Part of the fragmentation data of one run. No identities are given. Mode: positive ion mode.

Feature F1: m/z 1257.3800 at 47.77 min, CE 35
* mz 763.873 abund 46
* mz 978.567 abund 18
* mz 1043.519 abund 32
* mz 1121.171 abund 21
* mz 1149.265 abund 20
* mz 1151.695 abund 21
* mz 1201.387 abund 100
* mz 1208.162 abund 44
* mz 1210.277 abund 18
* mz 1232.340 abund 17
* mz 1237.145 abund 17
* mz 1238.927 abund 36
* mz 1240.407 abund 33
* mz 1243.476 abund 53

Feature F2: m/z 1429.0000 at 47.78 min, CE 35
* mz 881.531 abund 49
* mz 1053.913 abund 57
* mz 1089.865 abund 55
* mz 1142.616 abund 31
* mz 1232.426 abund 73
* mz 1255.346 abund 88
* mz 1345.828 abund 62
* mz 1356.932 abund 100
* mz 1363.115 abund 33

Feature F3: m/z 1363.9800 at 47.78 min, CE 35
* mz 631.876 abund 17
* mz 685.531 abund 16
* mz 713.562 abund 17
* mz 762.792 abund 36
* mz 821.426 abund 14
* mz 862.349 abund 49
* mz 937.393 abund 25
* mz 1124.302 abund 14
* mz 1265.109 abund 100
* mz 1275.433 abund 40
* mz 1291.894 abund 20
* mz 1346.244 abund 37
* mz 1346.950 abund 33
* mz 1349.210 abund 42

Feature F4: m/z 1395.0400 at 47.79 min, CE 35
* mz 641.346 abund 17
* mz 695.305 abund 27
* mz 744.939 abund 32
* mz 763.502 abund 37
* mz 1010.013 abund 42
* mz 1066.441 abund 64
* mz 1167.421 abund 40
* mz 1203.326 abund 13
* mz 1239.530 abund 19
* mz 1258.621 abund 23
* mz 1296.306 abund 73
* mz 1377.520 abund 100

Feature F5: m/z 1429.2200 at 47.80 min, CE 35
* mz 584.519 abund 24
* mz 621.557 abund 33
* mz 888.919 abund 19
* mz 1076.177 abund 20
* mz 1127.251 abund 38
* mz 1411.796 abund 100

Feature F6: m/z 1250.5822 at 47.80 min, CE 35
* mz 509.189 abund 48
* mz 582.399 abund 24
* mz 643.118 abund 20
* mz 694.101 abund 100
* mz 712.389 abund 24
* mz 713.740 abund 52
* mz 820.156 abund 64
* mz 862.474 abund 42
* mz 907.002 abund 29
* mz 958.316 abund 31
* mz 1081.552 abund 27
* mz 1107.462 abund 77
* mz 1173.727 abund 59
* mz 1205.591 abund 82

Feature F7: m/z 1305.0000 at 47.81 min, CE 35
* mz 358.882 abund 41
* mz 498.046 abund 27
* mz 695.536 abund 31
* mz 845.488 abund 29
* mz 944.578 abund 73
* mz 1162.668 abund 100
* mz 1288.771 abund 68

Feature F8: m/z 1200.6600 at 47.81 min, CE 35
* mz 606.853 abund 72
* mz 931.785 abund 43
* mz 1025.730 abund 31
* mz 1099.736 abund 29
* mz 1147.254 abund 41
* mz 1154.118 abund 32
* mz 1160.104 abund 47
* mz 1167.377 abund 43
* mz 1175.568 abund 29
* mz 1178.876 abund 51
* mz 1179.577 abund 57
* mz 1182.434 abund 63
* mz 1186.591 abund 100
* mz 1187.269 abund 67

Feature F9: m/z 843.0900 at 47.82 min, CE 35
* mz 260.819 abund 21
* mz 387.089 abund 19
* mz 411.276 abund 32
* mz 640.172 abund 33
* mz 730.677 abund 19
* mz 738.591 abund 23
* mz 785.324 abund 21
* mz 798.711 abund 100
* mz 800.501 abund 22
* mz 801.587 abund 43
* mz 811.554 abund 34
* mz 826.810 abund 29
* mz 827.743 abund 36
* mz 832.715 abund 64

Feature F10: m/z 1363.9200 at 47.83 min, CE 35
* mz 495.196 abund 38
* mz 676.717 abund 65
* mz 720.856 abund 20
* mz 930.908 abund 56
* mz 987.660 abund 15
* mz 1135.734 abund 36
* mz 1180.053 abund 62
* mz 1204.982 abund 28
* mz 1236.623 abund 20
* mz 1249.599 abund 22
* mz 1319.889 abund 65
* mz 1322.907 abund 44
* mz 1346.914 abund 100
* mz 1349.782 abund 11

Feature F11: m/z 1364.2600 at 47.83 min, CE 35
* mz 634.732 abund 36
* mz 1230.115 abund 12
* mz 1233.257 abund 39
* mz 1251.058 abund 46
* mz 1264.760 abund 100
* mz 1299.529 abund 12
* mz 1313.474 abund 32
* mz 1319.391 abund 30
* mz 1320.817 abund 40
* mz 1321.686 abund 55
* mz 1345.580 abund 14
* mz 1346.649 abund 89
* mz 1347.862 abund 23

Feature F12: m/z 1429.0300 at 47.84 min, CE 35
* mz 729.871 abund 24
* mz 793.872 abund 20
* mz 832.609 abund 20
* mz 898.399 abund 13
* mz 911.715 abund 30
* mz 1001.102 abund 32
* mz 1044.540 abund 17
* mz 1051.485 abund 100
* mz 1383.092 abund 16
* mz 1400.963 abund 41
* mz 1410.943 abund 50
* mz 1412.141 abund 76

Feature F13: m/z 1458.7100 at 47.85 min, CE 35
* mz 552.544 abund 22
* mz 629.780 abund 10
* mz 1004.946 abund 19
* mz 1021.404 abund 24
* mz 1073.842 abund 8
* mz 1242.371 abund 52
* mz 1256.325 abund 9
* mz 1257.944 abund 27
* mz 1326.615 abund 14
* mz 1392.605 abund 100
* mz 1441.031 abund 28

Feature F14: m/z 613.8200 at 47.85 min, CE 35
* mz 260.806 abund 34
* mz 299.157 abund 36
* mz 322.250 abund 97
* mz 388.450 abund 53
* mz 395.777 abund 100
* mz 471.289 abund 84
* mz 498.408 abund 68
* mz 530.510 abund 54
* mz 580.374 abund 20
* mz 586.350 abund 27
* mz 596.222 abund 92
* mz 597.471 abund 20

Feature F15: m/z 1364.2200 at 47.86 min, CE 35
* mz 414.455 abund 8
* mz 587.690 abund 48
* mz 1065.747 abund 43
* mz 1148.960 abund 12
* mz 1175.509 abund 31
* mz 1246.762 abund 26
* mz 1249.880 abund 12
* mz 1251.325 abund 46
* mz 1253.630 abund 52
* mz 1264.687 abund 42
* mz 1319.599 abund 100
* mz 1345.714 abund 14
* mz 1346.591 abund 90

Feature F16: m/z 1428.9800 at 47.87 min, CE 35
* mz 557.614 abund 41
* mz 897.568 abund 12
* mz 982.681 abund 32
* mz 1186.734 abund 15
* mz 1248.288 abund 30
* mz 1264.349 abund 30
* mz 1321.938 abund 98
* mz 1345.767 abund 93
* mz 1367.668 abund 44
* mz 1372.160 abund 37
* mz 1393.993 abund 100
* mz 1410.380 abund 47
* mz 1411.060 abund 42
* mz 1412.258 abund 18

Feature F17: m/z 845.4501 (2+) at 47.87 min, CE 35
* mz 688.065 abund 84
* mz 723.423 abund 100
* mz 761.609 abund 71
* mz 787.476 abund 35
* mz 796.421 abund 39
* mz 831.589 abund 71
* mz 902.638 abund 58
* mz 973.435 abund 43
* mz 1049.692 abund 81
* mz 1120.637 abund 33
* mz 1148.734 abund 47
* mz 1159.494 abund 32
* mz 1258.756 abund 40
* mz 1374.712 abund 87

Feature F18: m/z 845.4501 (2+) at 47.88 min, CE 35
* mz 686.972 abund 28
* mz 688.121 abund 73
* mz 722.733 abund 28
* mz 723.612 abund 100
* mz 760.634 abund 33
* mz 761.678 abund 42
* mz 788.398 abund 37
* mz 796.268 abund 28
* mz 828.551 abund 27
* mz 831.702 abund 57
* mz 837.041 abund 45
* mz 973.678 abund 27
* mz 1049.666 abund 33
* mz 1374.684 abund 45

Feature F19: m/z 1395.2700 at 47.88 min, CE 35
* mz 564.309 abund 36
* mz 909.686 abund 100
* mz 913.704 abund 17
* mz 925.796 abund 66
* mz 1139.807 abund 42
* mz 1201.428 abund 25
* mz 1215.001 abund 25
* mz 1263.967 abund 15
* mz 1294.736 abund 22
* mz 1314.138 abund 28
* mz 1366.784 abund 12
* mz 1376.442 abund 33
* mz 1377.509 abund 46

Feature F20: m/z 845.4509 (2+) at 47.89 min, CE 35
* mz 687.957 abund 41
* mz 688.756 abund 32
* mz 722.898 abund 35
* mz 723.619 abund 100
* mz 760.688 abund 56
* mz 761.588 abund 62
* mz 823.125 abund 32
* mz 831.799 abund 58
* mz 836.595 abund 45
* mz 902.526 abund 54
* mz 1049.657 abund 41
* mz 1159.499 abund 35
* mz 1230.577 abund 32
* mz 1374.707 abund 46

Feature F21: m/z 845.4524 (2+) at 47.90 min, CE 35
* mz 687.187 abund 30
* mz 688.235 abund 76
* mz 723.689 abund 100
* mz 761.538 abund 56
* mz 787.783 abund 29
* mz 788.665 abund 32
* mz 827.861 abund 40
* mz 831.567 abund 38
* mz 902.581 abund 32
* mz 973.553 abund 30
* mz 1014.547 abund 30
* mz 1240.750 abund 27
* mz 1374.749 abund 52
* mz 1375.727 abund 26

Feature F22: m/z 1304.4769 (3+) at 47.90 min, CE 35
* mz 1682.778 abund 8
* mz 1886.198 abund 7
* mz 1892.608 abund 48
* mz 1896.008 abund 7
* mz 1902.231 abund 29
* mz 1926.334 abund 13
* mz 1927.526 abund 52
* mz 1946.585 abund 6
* mz 1960.240 abund 9
* mz 1967.941 abund 11
* mz 1974.935 abund 9
* mz 1989.388 abund 8
* mz 1992.002 abund 100
* mz 1999.142 abund 7

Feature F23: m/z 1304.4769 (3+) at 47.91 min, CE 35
* mz 1796.040 abund 53
* mz 1834.864 abund 27
* mz 1875.272 abund 39
* mz 1918.955 abund 36
* mz 1937.495 abund 47
* mz 1954.329 abund 8
* mz 1956.942 abund 33
* mz 1958.979 abund 99
* mz 1964.484 abund 60
* mz 1966.040 abund 100
* mz 1978.918 abund 53
* mz 1980.648 abund 29
* mz 1990.931 abund 14
* mz 1993.524 abund 84

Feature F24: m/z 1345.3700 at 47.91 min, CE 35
* mz 538.231 abund 26
* mz 545.289 abund 17
* mz 594.354 abund 21
* mz 671.802 abund 10
* mz 837.799 abund 9
* mz 847.716 abund 29
* mz 1024.302 abund 26
* mz 1231.743 abund 13
* mz 1259.443 abund 19
* mz 1261.778 abund 10
* mz 1301.012 abund 21
* mz 1316.726 abund 100
* mz 1327.061 abund 11
* mz 1327.954 abund 13

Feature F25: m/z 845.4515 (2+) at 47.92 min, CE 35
* mz 687.995 abund 88
* mz 715.371 abund 42
* mz 723.381 abund 93
* mz 724.096 abund 48
* mz 760.648 abund 58
* mz 761.814 abund 65
* mz 831.652 abund 100
* mz 836.853 abund 67
* mz 902.609 abund 56
* mz 1049.571 abund 56
* mz 1120.615 abund 41
* mz 1258.722 abund 43
* mz 1374.700 abund 62
* mz 1375.841 abund 53

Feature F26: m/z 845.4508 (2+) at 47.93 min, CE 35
* mz 641.424 abund 55
* mz 714.055 abund 42
* mz 715.002 abund 50
* mz 717.408 abund 40
* mz 723.719 abund 74
* mz 760.521 abund 56
* mz 822.829 abund 85
* mz 828.167 abund 44
* mz 831.580 abund 46
* mz 836.714 abund 56
* mz 902.652 abund 44
* mz 1049.415 abund 100
* mz 1258.652 abund 66
* mz 1374.822 abund 78

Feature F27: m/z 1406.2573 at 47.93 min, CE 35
* mz 597.402 abund 24
* mz 890.640 abund 66
* mz 895.385 abund 45
* mz 920.677 abund 32
* mz 927.756 abund 64
* mz 1052.486 abund 26
* mz 1219.278 abund 99
* mz 1220.026 abund 28
* mz 1261.564 abund 87
* mz 1388.728 abund 20
* mz 1391.776 abund 100

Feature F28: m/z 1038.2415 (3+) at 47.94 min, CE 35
* mz 1849.160 abund 9
* mz 1856.304 abund 50
* mz 1876.956 abund 6
* mz 1884.158 abund 6
* mz 1894.854 abund 6
* mz 1918.096 abund 8
* mz 1927.455 abund 20
* mz 1949.119 abund 14
* mz 1968.029 abund 9
* mz 1972.170 abund 6
* mz 1981.037 abund 44
* mz 1992.783 abund 7
* mz 1996.008 abund 100
* mz 1998.001 abund 5

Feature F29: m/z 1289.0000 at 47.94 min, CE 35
* mz 724.286 abund 53
* mz 805.109 abund 94
* mz 852.610 abund 49
* mz 907.060 abund 85
* mz 1110.226 abund 37
* mz 1116.184 abund 53
* mz 1171.533 abund 36
* mz 1173.389 abund 37
* mz 1174.735 abund 100
* mz 1196.379 abund 50
* mz 1198.627 abund 55
* mz 1226.492 abund 44
* mz 1254.729 abund 43
* mz 1271.437 abund 63

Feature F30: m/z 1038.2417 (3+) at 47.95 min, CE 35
* mz 1871.020 abund 51
* mz 1884.984 abund 11
* mz 1914.294 abund 15
* mz 1934.087 abund 17
* mz 1935.392 abund 55
* mz 1947.911 abund 28
* mz 1948.906 abund 84
* mz 1954.275 abund 100
* mz 1968.587 abund 11
* mz 1974.668 abund 34
* mz 1977.520 abund 98
* mz 1979.588 abund 22
* mz 1982.634 abund 84
* mz 1987.932 abund 12

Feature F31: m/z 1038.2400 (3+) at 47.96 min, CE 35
* mz 1824.916 abund 5
* mz 1916.867 abund 23
* mz 1923.348 abund 10
* mz 1928.157 abund 12
* mz 1934.815 abund 9
* mz 1942.970 abund 9
* mz 1944.682 abund 25
* mz 1956.903 abund 13
* mz 1957.730 abund 9
* mz 1960.956 abund 5
* mz 1965.161 abund 4
* mz 1973.443 abund 100
* mz 1974.489 abund 10
* mz 1984.868 abund 3

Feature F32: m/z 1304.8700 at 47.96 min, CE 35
* mz 630.911 abund 22
* mz 707.720 abund 16
* mz 818.320 abund 8
* mz 876.448 abund 21
* mz 937.636 abund 33
* mz 1049.052 abund 6
* mz 1062.003 abund 19
* mz 1097.920 abund 23
* mz 1147.220 abund 12
* mz 1155.860 abund 12
* mz 1176.169 abund 43
* mz 1193.144 abund 19
* mz 1256.522 abund 17
* mz 1287.597 abund 100

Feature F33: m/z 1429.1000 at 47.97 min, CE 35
* mz 619.569 abund 39
* mz 637.437 abund 42
* mz 846.645 abund 98
* mz 877.714 abund 42
* mz 963.913 abund 74
* mz 967.840 abund 50
* mz 1106.330 abund 76
* mz 1195.380 abund 46
* mz 1234.873 abund 44
* mz 1289.733 abund 35
* mz 1310.233 abund 100
* mz 1392.814 abund 49
* mz 1408.551 abund 75
* mz 1410.646 abund 59

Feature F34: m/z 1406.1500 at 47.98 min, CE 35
* mz 926.798 abund 52
* mz 950.597 abund 50
* mz 951.286 abund 30
* mz 1052.758 abund 86
* mz 1111.388 abund 33
* mz 1137.244 abund 48
* mz 1161.453 abund 100
* mz 1249.572 abund 41
* mz 1369.415 abund 99

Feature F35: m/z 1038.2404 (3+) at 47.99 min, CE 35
* mz 1020.471 abund 10
* mz 1865.231 abund 9
* mz 1899.457 abund 28
* mz 1931.042 abund 100
* mz 1942.598 abund 17
* mz 1943.562 abund 17
* mz 1944.892 abund 10
* mz 1950.485 abund 13
* mz 1957.228 abund 61
* mz 1959.332 abund 10
* mz 1967.611 abund 14
* mz 1969.435 abund 22
* mz 1971.893 abund 52
* mz 1998.617 abund 12

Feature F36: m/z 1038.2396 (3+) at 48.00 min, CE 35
* mz 1881.961 abund 38
* mz 1888.177 abund 43
* mz 1915.809 abund 54
* mz 1930.036 abund 43
* mz 1933.444 abund 65
* mz 1951.722 abund 45
* mz 1958.688 abund 36
* mz 1961.205 abund 48
* mz 1966.377 abund 45
* mz 1975.910 abund 56
* mz 1977.438 abund 100
* mz 1982.903 abund 62
* mz 1984.405 abund 77
* mz 1993.286 abund 63

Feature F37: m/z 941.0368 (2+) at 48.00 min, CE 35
* mz 730.316 abund 29
* mz 795.376 abund 12
* mz 825.941 abund 35
* mz 873.941 abund 20
* mz 882.547 abund 100
* mz 983.564 abund 10
* mz 1094.835 abund 19
* mz 1131.621 abund 11
* mz 1139.746 abund 12
* mz 1151.852 abund 37
* mz 1264.722 abund 14
* mz 1440.878 abund 22
* mz 1461.049 abund 14
* mz 1846.705 abund 16

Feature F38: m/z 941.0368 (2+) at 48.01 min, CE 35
* mz 826.119 abund 40
* mz 882.966 abund 42
* mz 1001.434 abund 11
* mz 1151.722 abund 12
* mz 1440.660 abund 16
* mz 1742.666 abund 15
* mz 1778.903 abund 27
* mz 1791.520 abund 35
* mz 1794.815 abund 10
* mz 1803.690 abund 26
* mz 1822.093 abund 100
* mz 1840.430 abund 27
* mz 1850.841 abund 11
* mz 1867.992 abund 13

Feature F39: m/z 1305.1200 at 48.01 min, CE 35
* mz 419.264 abund 15
* mz 468.680 abund 38
* mz 580.498 abund 81
* mz 786.624 abund 51
* mz 807.214 abund 86
* mz 818.390 abund 42
* mz 933.304 abund 68
* mz 951.652 abund 21
* mz 1061.705 abund 45
* mz 1077.836 abund 55
* mz 1190.310 abund 100
* mz 1212.239 abund 43
* mz 1243.551 abund 71
* mz 1259.837 abund 24

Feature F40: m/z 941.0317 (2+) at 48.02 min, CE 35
* mz 730.329 abund 12
* mz 730.942 abund 13
* mz 825.985 abund 31
* mz 826.602 abund 28
* mz 882.797 abund 100
* mz 898.599 abund 14
* mz 1094.827 abund 13
* mz 1151.778 abund 34
* mz 1152.868 abund 18
* mz 1440.777 abund 25
* mz 1441.862 abund 16
* mz 1460.947 abund 19
* mz 1462.006 abund 11
* mz 1880.208 abund 12

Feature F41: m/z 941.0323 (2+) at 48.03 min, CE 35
* mz 730.664 abund 24
* mz 731.435 abund 9
* mz 742.384 abund 9
* mz 826.075 abund 56
* mz 882.655 abund 100
* mz 898.633 abund 15
* mz 983.542 abund 12
* mz 1094.719 abund 16
* mz 1139.689 abund 16
* mz 1151.801 abund 45
* mz 1152.784 abund 11
* mz 1264.813 abund 12
* mz 1440.797 abund 37
* mz 1460.919 abund 19

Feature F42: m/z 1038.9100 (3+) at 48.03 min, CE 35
* mz 714.995 abund 13
* mz 1230.675 abund 17
* mz 1231.331 abund 15
* mz 1828.591 abund 7
* mz 1837.690 abund 15
* mz 1935.171 abund 7
* mz 1954.896 abund 34
* mz 1962.986 abund 14
* mz 1974.617 abund 7
* mz 1980.992 abund 24
* mz 1988.055 abund 37
* mz 1992.511 abund 29
* mz 1995.581 abund 100
* mz 1999.854 abund 8

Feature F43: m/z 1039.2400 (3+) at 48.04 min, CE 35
* mz 715.422 abund 36
* mz 1231.423 abund 40
* mz 1429.850 abund 18
* mz 1846.203 abund 35
* mz 1884.595 abund 29
* mz 1895.862 abund 71
* mz 1946.823 abund 29
* mz 1962.260 abund 27
* mz 1964.750 abund 25
* mz 1970.006 abund 60
* mz 1974.152 abund 100
* mz 1980.537 abund 100
* mz 1993.882 abund 21
* mz 1998.698 abund 33

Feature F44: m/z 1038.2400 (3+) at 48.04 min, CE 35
* mz 1752.656 abund 14
* mz 1862.478 abund 18
* mz 1889.405 abund 15
* mz 1907.358 abund 12
* mz 1933.862 abund 17
* mz 1940.698 abund 12
* mz 1943.769 abund 18
* mz 1960.910 abund 25
* mz 1965.450 abund 100
* mz 1967.467 abund 14
* mz 1968.773 abund 92
* mz 1990.420 abund 12
* mz 1991.469 abund 13
* mz 1993.023 abund 90

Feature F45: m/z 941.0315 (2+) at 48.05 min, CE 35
* mz 730.249 abund 21
* mz 730.976 abund 18
* mz 786.909 abund 8
* mz 826.011 abund 57
* mz 826.702 abund 9
* mz 868.799 abund 8
* mz 873.937 abund 17
* mz 882.596 abund 100
* mz 898.695 abund 12
* mz 1094.712 abund 14
* mz 1151.815 abund 33
* mz 1264.825 abund 19
* mz 1440.827 abund 26
* mz 1460.826 abund 24

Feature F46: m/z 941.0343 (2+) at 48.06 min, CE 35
* mz 730.753 abund 32
* mz 787.444 abund 11
* mz 826.000 abund 68
* mz 868.662 abund 11
* mz 873.796 abund 14
* mz 882.573 abund 100
* mz 898.703 abund 17
* mz 983.503 abund 11
* mz 1094.769 abund 26
* mz 1139.768 abund 18
* mz 1151.774 abund 52
* mz 1264.835 abund 21
* mz 1440.768 abund 46
* mz 1460.947 abund 24

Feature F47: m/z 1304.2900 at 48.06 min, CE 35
* mz 690.680 abund 34
* mz 840.809 abund 18
* mz 910.514 abund 44
* mz 947.759 abund 7
* mz 1157.345 abund 15
* mz 1182.758 abund 25
* mz 1207.985 abund 28
* mz 1267.830 abund 51
* mz 1268.653 abund 23
* mz 1275.640 abund 12
* mz 1286.449 abund 100

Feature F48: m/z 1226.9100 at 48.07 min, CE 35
* mz 709.371 abund 27
* mz 819.580 abund 57
* mz 860.589 abund 65
* mz 864.527 abund 100
* mz 891.718 abund 31
* mz 984.547 abund 21
* mz 1077.492 abund 35
* mz 1080.612 abund 38
* mz 1087.740 abund 34
* mz 1158.985 abund 46
* mz 1198.696 abund 100
* mz 1199.839 abund 24
* mz 1208.432 abund 29
* mz 1209.517 abund 18

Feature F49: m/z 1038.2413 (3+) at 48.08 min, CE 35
* mz 1732.270 abund 17
* mz 1869.805 abund 19
* mz 1891.910 abund 5
* mz 1899.924 abund 10
* mz 1908.717 abund 6
* mz 1931.812 abund 8
* mz 1938.998 abund 9
* mz 1964.672 abund 12
* mz 1970.471 abund 11
* mz 1974.181 abund 7
* mz 1975.866 abund 16
* mz 1989.826 abund 8
* mz 1992.017 abund 100
* mz 1992.790 abund 7

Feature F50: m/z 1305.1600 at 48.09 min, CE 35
* mz 468.470 abund 36
* mz 598.665 abund 44
* mz 903.003 abund 51
* mz 923.611 abund 49
* mz 933.925 abund 100
* mz 1175.530 abund 26
* mz 1192.043 abund 64
* mz 1192.909 abund 29
* mz 1288.002 abund 38

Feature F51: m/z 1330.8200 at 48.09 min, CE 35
* mz 699.527 abund 100
* mz 845.952 abund 87

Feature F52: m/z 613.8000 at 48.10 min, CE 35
* mz 225.906 abund 26
* mz 245.057 abund 18
* mz 337.134 abund 19
* mz 373.220 abund 17
* mz 384.342 abund 32
* mz 389.363 abund 39
* mz 399.195 abund 20
* mz 422.307 abund 67
* mz 467.239 abund 100
* mz 537.410 abund 27
* mz 542.237 abund 18
* mz 595.573 abund 20
* mz 596.637 abund 51
* mz 597.487 abund 16

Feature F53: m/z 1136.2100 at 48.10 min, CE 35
* mz 466.005 abund 34
* mz 504.294 abund 27
* mz 703.290 abund 100
* mz 755.454 abund 32
* mz 797.399 abund 56
* mz 879.483 abund 45
* mz 995.716 abund 98
* mz 1020.843 abund 100
* mz 1037.716 abund 54
* mz 1091.884 abund 60
* mz 1119.659 abund 52

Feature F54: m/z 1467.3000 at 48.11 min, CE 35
* mz 488.197 abund 100
* mz 712.742 abund 35
* mz 1067.805 abund 97
* mz 1140.543 abund 68
* mz 1255.780 abund 69
* mz 1445.312 abund 37
* mz 1448.759 abund 73

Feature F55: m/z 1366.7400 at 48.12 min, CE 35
* mz 434.411 abund 20
* mz 953.329 abund 22
* mz 1019.289 abund 11
* mz 1100.268 abund 100
* mz 1302.962 abund 26
* mz 1332.555 abund 34

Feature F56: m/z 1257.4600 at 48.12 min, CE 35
* mz 794.169 abund 79
* mz 838.527 abund 38
* mz 872.422 abund 64
* mz 908.829 abund 47
* mz 926.493 abund 46
* mz 940.619 abund 52
* mz 944.211 abund 48
* mz 979.755 abund 53
* mz 1057.945 abund 55
* mz 1075.101 abund 47
* mz 1120.457 abund 42
* mz 1193.510 abund 51
* mz 1200.703 abund 100
* mz 1239.529 abund 96

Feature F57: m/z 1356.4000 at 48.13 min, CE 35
* mz 550.498 abund 81
* mz 568.764 abund 59
* mz 827.540 abund 23
* mz 972.341 abund 39
* mz 981.795 abund 44
* mz 1005.002 abund 48
* mz 1182.723 abund 41
* mz 1191.599 abund 45
* mz 1237.250 abund 53
* mz 1242.566 abund 100
* mz 1320.920 abund 47
* mz 1339.644 abund 24

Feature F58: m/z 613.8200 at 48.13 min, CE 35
* mz 372.316 abund 47
* mz 441.455 abund 56
* mz 520.411 abund 29
* mz 535.308 abund 31
* mz 543.712 abund 31
* mz 558.919 abund 49
* mz 568.599 abund 56
* mz 571.413 abund 56
* mz 578.371 abund 55
* mz 579.072 abund 46
* mz 585.998 abund 69
* mz 595.104 abund 100
* mz 596.691 abund 87
* mz 600.550 abund 58

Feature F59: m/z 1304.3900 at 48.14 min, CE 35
* mz 482.321 abund 28
* mz 709.344 abund 32
* mz 726.564 abund 44
* mz 809.403 abund 30
* mz 904.716 abund 83
* mz 934.763 abund 47
* mz 955.125 abund 23
* mz 1078.966 abund 37
* mz 1178.017 abund 28
* mz 1186.306 abund 63
* mz 1258.786 abund 26
* mz 1277.787 abund 31
* mz 1284.857 abund 90
* mz 1286.999 abund 100

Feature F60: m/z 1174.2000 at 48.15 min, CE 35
* mz 371.200 abund 36
* mz 595.549 abund 45
* mz 815.738 abund 28
* mz 837.676 abund 52
* mz 894.882 abund 58
* mz 919.470 abund 52
* mz 943.343 abund 100
* mz 1008.483 abund 54
* mz 1063.462 abund 48
* mz 1128.234 abund 31
* mz 1140.638 abund 78
* mz 1155.526 abund 51
* mz 1156.279 abund 64
* mz 1156.927 abund 64

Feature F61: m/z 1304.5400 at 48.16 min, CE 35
* mz 596.660 abund 59
* mz 784.244 abund 69
* mz 829.167 abund 55
* mz 839.619 abund 37
* mz 870.801 abund 35
* mz 887.138 abund 42
* mz 896.164 abund 49
* mz 936.454 abund 100
* mz 951.461 abund 32
* mz 998.613 abund 42
* mz 1065.800 abund 59
* mz 1070.565 abund 52
* mz 1175.339 abund 42
* mz 1275.910 abund 35

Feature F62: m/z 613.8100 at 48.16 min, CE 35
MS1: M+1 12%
* mz 201.191 abund 57
* mz 261.270 abund 19
* mz 275.231 abund 26
* mz 304.326 abund 26
* mz 336.194 abund 100
* mz 389.246 abund 57
* mz 445.232 abund 35
* mz 479.586 abund 78
* mz 500.528 abund 33
* mz 542.518 abund 34
* mz 570.401 abund 38
* mz 585.336 abund 52
* mz 595.103 abund 86
* mz 596.800 abund 68

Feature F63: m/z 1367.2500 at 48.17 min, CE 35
* mz 447.882 abund 34
* mz 760.495 abund 78
* mz 888.379 abund 46
* mz 1011.673 abund 34
* mz 1076.470 abund 28
* mz 1164.689 abund 10
* mz 1165.656 abund 78
* mz 1187.476 abund 64
* mz 1229.930 abund 24
* mz 1324.414 abund 34
* mz 1335.861 abund 51
* mz 1348.371 abund 34
* mz 1349.404 abund 100

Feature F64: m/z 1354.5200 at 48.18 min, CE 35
* mz 367.925 abund 22
* mz 649.373 abund 23
* mz 692.731 abund 17
* mz 775.377 abund 27
* mz 913.475 abund 32
* mz 942.183 abund 14
* mz 999.802 abund 42
* mz 1111.804 abund 15
* mz 1112.902 abund 10
* mz 1184.024 abund 100
* mz 1318.871 abund 43
* mz 1325.343 abund 24
* mz 1335.853 abund 23
* mz 1336.726 abund 23

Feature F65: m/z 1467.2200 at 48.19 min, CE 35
* mz 559.321 abund 34
* mz 718.842 abund 38
* mz 755.265 abund 32
* mz 789.583 abund 41
* mz 966.696 abund 100
* mz 1394.846 abund 97
* mz 1438.598 abund 77

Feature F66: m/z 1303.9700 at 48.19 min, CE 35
* mz 522.273 abund 30
* mz 565.206 abund 30
* mz 593.691 abund 61
* mz 595.158 abund 87
* mz 774.197 abund 28
* mz 964.464 abund 28
* mz 1036.854 abund 24
* mz 1221.456 abund 67
* mz 1255.740 abund 31
* mz 1260.317 abund 100
* mz 1269.124 abund 43
* mz 1282.101 abund 36
* mz 1285.359 abund 46
* mz 1286.486 abund 61

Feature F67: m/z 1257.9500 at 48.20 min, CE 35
* mz 558.407 abund 45
* mz 578.241 abund 48
* mz 696.803 abund 41
* mz 906.818 abund 70
* mz 943.107 abund 100
* mz 944.061 abund 52
* mz 973.693 abund 87
* mz 983.011 abund 52
* mz 984.528 abund 62
* mz 1038.053 abund 50
* mz 1048.603 abund 39
* mz 1108.571 abund 49
* mz 1176.535 abund 71
* mz 1177.396 abund 54

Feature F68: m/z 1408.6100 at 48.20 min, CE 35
* mz 701.030 abund 81
* mz 820.668 abund 100
* mz 829.431 abund 97
* mz 976.162 abund 33
* mz 982.313 abund 32
* mz 1351.714 abund 60
* mz 1363.581 abund 64
* mz 1373.758 abund 48

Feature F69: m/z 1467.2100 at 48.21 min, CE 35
* mz 825.691 abund 69
* mz 1050.365 abund 20
* mz 1090.849 abund 29
* mz 1358.083 abund 71
* mz 1361.458 abund 85
* mz 1395.452 abund 100
* mz 1438.707 abund 52

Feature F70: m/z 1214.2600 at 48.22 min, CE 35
* mz 451.434 abund 43
* mz 595.818 abund 23
* mz 828.761 abund 29
* mz 841.248 abund 28
* mz 929.377 abund 47
* mz 969.426 abund 24
* mz 1028.693 abund 76
* mz 1068.966 abund 22
* mz 1145.714 abund 32
* mz 1177.949 abund 28
* mz 1192.955 abund 83
* mz 1193.680 abund 24
* mz 1195.211 abund 50
* mz 1200.138 abund 100

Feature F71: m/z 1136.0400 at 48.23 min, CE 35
* mz 538.011 abund 48
* mz 685.440 abund 53
* mz 765.480 abund 45
* mz 811.597 abund 42
* mz 841.720 abund 41
* mz 872.643 abund 31
* mz 879.810 abund 70
* mz 990.620 abund 61
* mz 1004.729 abund 51
* mz 1035.309 abund 43
* mz 1036.386 abund 44
* mz 1091.579 abund 72
* mz 1101.389 abund 54
* mz 1117.668 abund 100

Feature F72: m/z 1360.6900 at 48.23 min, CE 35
* mz 423.292 abund 56
* mz 640.460 abund 26
* mz 835.477 abund 18
* mz 883.123 abund 72
* mz 983.144 abund 29
* mz 1089.204 abund 100
* mz 1136.693 abund 27
* mz 1320.289 abund 34

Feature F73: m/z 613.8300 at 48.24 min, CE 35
* mz 335.261 abund 10
* mz 368.166 abund 8
* mz 371.697 abund 13
* mz 373.145 abund 14
* mz 405.387 abund 17
* mz 525.362 abund 10
* mz 596.289 abund 100
* mz 597.203 abund 35

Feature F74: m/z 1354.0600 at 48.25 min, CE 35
* mz 687.842 abund 35
* mz 723.115 abund 32
* mz 783.302 abund 27
* mz 872.497 abund 14
* mz 1056.985 abund 31
* mz 1098.039 abund 25
* mz 1120.807 abund 77
* mz 1207.979 abund 100
* mz 1219.083 abund 86
* mz 1336.880 abund 27

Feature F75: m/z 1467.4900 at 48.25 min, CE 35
* mz 841.390 abund 12
* mz 1231.675 abund 25
* mz 1245.426 abund 58
* mz 1293.941 abund 100
* mz 1438.735 abund 14
* mz 1443.425 abund 39
* mz 1450.321 abund 17

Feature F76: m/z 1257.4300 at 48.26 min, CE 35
* mz 454.882 abund 46
* mz 816.710 abund 54
* mz 1143.448 abund 100
* mz 1230.049 abund 21
* mz 1238.986 abund 46
* mz 1240.829 abund 26

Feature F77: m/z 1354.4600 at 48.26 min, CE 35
* mz 374.670 abund 20
* mz 405.720 abund 17
* mz 631.426 abund 32
* mz 740.200 abund 26
* mz 901.318 abund 23
* mz 915.847 abund 42
* mz 995.907 abund 49
* mz 1070.153 abund 45
* mz 1105.981 abund 56
* mz 1139.346 abund 20
* mz 1189.547 abund 29
* mz 1207.340 abund 19
* mz 1271.561 abund 100
* mz 1336.724 abund 65

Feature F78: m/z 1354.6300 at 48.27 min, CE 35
* mz 616.464 abund 76
* mz 752.070 abund 59
* mz 856.139 abund 15
* mz 1149.205 abund 38
* mz 1207.731 abund 47
* mz 1288.828 abund 58
* mz 1297.824 abund 30
* mz 1315.898 abund 61
* mz 1336.520 abund 35
* mz 1337.757 abund 100

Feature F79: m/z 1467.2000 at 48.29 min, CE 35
* mz 851.358 abund 53
* mz 1109.719 abund 34
* mz 1143.513 abund 42
* mz 1245.268 abund 35
* mz 1389.755 abund 44
* mz 1422.892 abund 76
* mz 1438.709 abund 100
* mz 1448.546 abund 46

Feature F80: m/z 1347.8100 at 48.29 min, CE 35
* mz 583.219 abund 100
* mz 714.762 abund 42
* mz 757.529 abund 38
* mz 882.565 abund 33
* mz 976.780 abund 44
* mz 1200.829 abund 99
* mz 1303.659 abund 35
* mz 1304.692 abund 32
* mz 1319.396 abund 27
* mz 1329.584 abund 17

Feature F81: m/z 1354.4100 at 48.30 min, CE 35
* mz 689.646 abund 10
* mz 730.551 abund 20
* mz 739.650 abund 9
* mz 853.533 abund 13
* mz 1141.583 abund 28
* mz 1191.521 abund 6
* mz 1237.610 abund 31
* mz 1284.598 abund 5
* mz 1293.132 abund 4
* mz 1309.695 abund 22
* mz 1336.992 abund 100

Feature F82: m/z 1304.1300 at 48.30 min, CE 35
* mz 862.129 abund 41
* mz 871.471 abund 35
* mz 872.828 abund 18
* mz 950.983 abund 100
* mz 1022.820 abund 20
* mz 1033.329 abund 40
* mz 1063.922 abund 20
* mz 1068.731 abund 29
* mz 1073.208 abund 36
* mz 1177.898 abund 14
* mz 1180.699 abund 15
* mz 1192.310 abund 15
* mz 1195.261 abund 66
* mz 1217.675 abund 17

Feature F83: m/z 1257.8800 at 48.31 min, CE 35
* mz 347.389 abund 88
* mz 518.338 abund 51
* mz 538.990 abund 16
* mz 543.545 abund 17
* mz 783.153 abund 100
* mz 909.203 abund 17
* mz 1157.815 abund 55
* mz 1189.354 abund 17
* mz 1227.822 abund 27
* mz 1239.780 abund 18

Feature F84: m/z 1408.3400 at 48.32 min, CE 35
* mz 529.582 abund 26
* mz 773.453 abund 15
* mz 826.192 abund 34
* mz 890.784 abund 57
* mz 1054.651 abund 15
* mz 1214.152 abund 94
* mz 1280.628 abund 13
* mz 1384.865 abund 100
* mz 1389.444 abund 61

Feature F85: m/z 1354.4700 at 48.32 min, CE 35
* mz 621.177 abund 22
* mz 720.328 abund 17
* mz 825.004 abund 12
* mz 886.157 abund 18
* mz 1153.300 abund 100
* mz 1206.524 abund 29
* mz 1248.460 abund 39
* mz 1288.430 abund 44
* mz 1324.724 abund 24
* mz 1335.845 abund 49
* mz 1336.830 abund 59

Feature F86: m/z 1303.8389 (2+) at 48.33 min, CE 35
* mz 1848.897 abund 79
* mz 1881.115 abund 15
* mz 1883.608 abund 12
* mz 1929.710 abund 15
* mz 1944.230 abund 12
* mz 1951.956 abund 33
* mz 1965.653 abund 24
* mz 1976.024 abund 60
* mz 1978.141 abund 31
* mz 1982.102 abund 26
* mz 1983.277 abund 36
* mz 1984.450 abund 28
* mz 1986.621 abund 71
* mz 1997.685 abund 100

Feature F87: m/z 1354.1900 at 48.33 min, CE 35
* mz 436.126 abund 75
* mz 551.896 abund 40
* mz 635.889 abund 12
* mz 693.410 abund 23
* mz 829.819 abund 18
* mz 964.069 abund 77
* mz 1012.532 abund 23
* mz 1096.661 abund 100
* mz 1207.836 abund 69
* mz 1310.674 abund 58
* mz 1335.604 abund 26
* mz 1336.630 abund 87

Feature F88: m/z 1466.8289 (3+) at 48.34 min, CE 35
* mz 1887.809 abund 6
* mz 1912.719 abund 8
* mz 1948.523 abund 4
* mz 1953.684 abund 5
* mz 1955.164 abund 4
* mz 1960.744 abund 9
* mz 1964.517 abund 5
* mz 1966.592 abund 25
* mz 1967.194 abund 10
* mz 1985.938 abund 5
* mz 1986.608 abund 100
* mz 1995.090 abund 11
* mz 1997.130 abund 8
* mz 1998.653 abund 11

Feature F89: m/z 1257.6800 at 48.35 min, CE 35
* mz 462.438 abund 32
* mz 1094.471 abund 100
* mz 1144.559 abund 92
* mz 1214.815 abund 46
* mz 1222.478 abund 35
* mz 1239.445 abund 26
* mz 1240.904 abund 43

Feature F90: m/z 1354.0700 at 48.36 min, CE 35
* mz 503.394 abund 43
* mz 520.476 abund 68
* mz 565.124 abund 41
* mz 739.386 abund 72
* mz 799.674 abund 33
* mz 907.669 abund 14
* mz 1006.405 abund 18
* mz 1069.095 abund 100
* mz 1205.943 abund 21
* mz 1232.598 abund 72
* mz 1319.113 abund 22

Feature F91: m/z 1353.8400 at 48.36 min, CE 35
* mz 747.213 abund 13
* mz 771.628 abund 19
* mz 844.493 abund 23
* mz 1261.824 abund 23
* mz 1305.421 abund 31
* mz 1337.028 abund 100

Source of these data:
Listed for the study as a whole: food metagenome, blank sample
Instrument: LTQ-FT (Thermo Fisher Scientific)
Sample: organism: food metagenome; food: Bread
Data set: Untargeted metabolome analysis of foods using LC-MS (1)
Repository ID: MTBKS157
